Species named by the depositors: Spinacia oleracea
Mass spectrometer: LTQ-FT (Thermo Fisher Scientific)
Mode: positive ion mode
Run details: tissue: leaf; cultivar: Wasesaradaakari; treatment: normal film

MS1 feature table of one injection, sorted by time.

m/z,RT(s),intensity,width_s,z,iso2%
609.266,14,2.2e4,12,1,7
691.064,14,9.5e3,15,-,-
614.280,14,9.0e3,15,-,-
405.207,16,2.7e4,7,-,-
203.098,16,2.2e4,9,3,-
810.889,16,2.1e4,9,1,-
405.458,16,2.0e4,9,-,-
304.640,16,1.9e4,12,2,-
309.998,16,1.5e4,12,1,-
1360.768,16,1.3e4,9,2,-
304.645,16,1.0e4,9,2,-
811.390,16,9.1e3,9,-,-
270.146,16,8.7e3,9,-,-
203.098,49,9.9e3,34,3,-
405.458,49,9.5e3,10,-,-
309.998,49,9.4e3,23,-,-
304.640,265,1.0e4,20,-,-
405.207,272,3.2e4,8,-,-
405.458,272,2.5e4,8,-,-
203.098,272,1.9e4,11,3,-
308.001,272,1.4e4,19,1,95
270.145,272,1.3e4,11,-,-
1360.767,272,1.2e4,11,2,-
270.313,272,1.2e4,13,-,-
1217.562,272,1.1e4,19,-,-
304.645,272,9.6e3,11,2,-
405.207,302,2.1e4,11,-,-
1103.707,302,1.9e4,11,1,5
203.098,302,1.6e4,11,3,-
405.458,302,1.5e4,11,-,-
1360.766,302,1.2e4,11,2,-
691.051,302,8.8e3,14,-,-
691.052,372,2.5e4,7,-,-
614.268,372,2.2e4,14,-,-
789.770,372,2.1e4,10,-,-
490.177,372,2.0e4,9,-,-
552.842,372,2.0e4,12,-,-
921.392,372,1.8e4,7,-,-
1105.656,372,1.6e4,10,-,-
394.896,372,1.6e4,7,-,-
691.061,372,1.4e4,24,-,-
425.272,372,1.4e4,10,-,-
614.274,374,1.8e4,7,-,-
1382.055,374,1.6e4,9,-,-
394.892,374,1.2e4,7,-,-
425.268,374,1.2e4,10,-,-
460.709,374,1.1e4,10,-,-
502.590,374,1.1e4,10,-,-
368.569,374,1.0e4,10,-,-
691.026,377,1.4e4,20,-,-
361.134,381,1.1e4,10,-,-
376.038,383,2.5e4,17,-,-
384.150,383,1.9e4,10,-,-
162.556,383,1.8e4,10,2,-
235.181,383,1.7e4,17,1,-
219.027,385,1.2e4,10,-,-
460.693,391,3.0e4,14,-,-
460.686,391,2.0e4,18,-,-
325.198,391,1.9e4,28,-,-
368.547,391,1.0e4,16,-,-
425.253,393,2.8e4,14,-,-
273.121,393,2.7e4,10,-,-
327.687,393,1.8e4,9,-,-
345.521,393,1.4e4,14,-,-
353.241,394,3.2e4,7,-,-
325.206,394,3.1e4,12,-,-
552.864,394,2.6e4,5,-,-
223.520,394,2.5e4,10,-,-
789.803,394,2.5e4,7,-,-
118.086,394,2.3e4,14,-,-
223.523,394,2.1e4,10,-,-
327.692,396,3.3e4,10,-,-
394.899,396,3.2e4,12,-,-
345.525,396,2.9e4,12,-,-
325.209,396,2.0e4,16,-,-
368.570,396,1.9e4,16,-,-
614.235,396,1.8e4,16,-,-
552.813,396,1.7e4,18,-,-
390.201,397,3.0e4,10,-,-
425.276,397,2.9e4,16,-,-
502.595,397,2.0e4,28,-,-
394.874,397,1.6e4,20,-,-
368.552,399,1.7e4,6,-,-
543.132,399,1.2e4,7,-,-
552.854,403,2.1e4,26,-,-
495.115,403,1.7e4,10,-,-
235.180,405,2.1e4,22,-,-
789.795,407,2.0e4,10,-,-
502.608,407,1.5e4,16,-,-
323.074,407,1.2e4,6,-,-
569.230,408,1.5e4,8,-,-
272.134,408,1.5e4,10,-,-
460.713,410,3.2e4,24,-,-
364.270,410,1.9e4,12,-,-
345.532,410,1.1e4,12,-,-
269.807,410,1.1e4,6,-,-
460.705,411,3.0e4,8,-,-
157.097,411,2.9e4,8,-,-
539.611,411,1.2e4,12,-,-
539.539,411,1.1e4,14,-,-
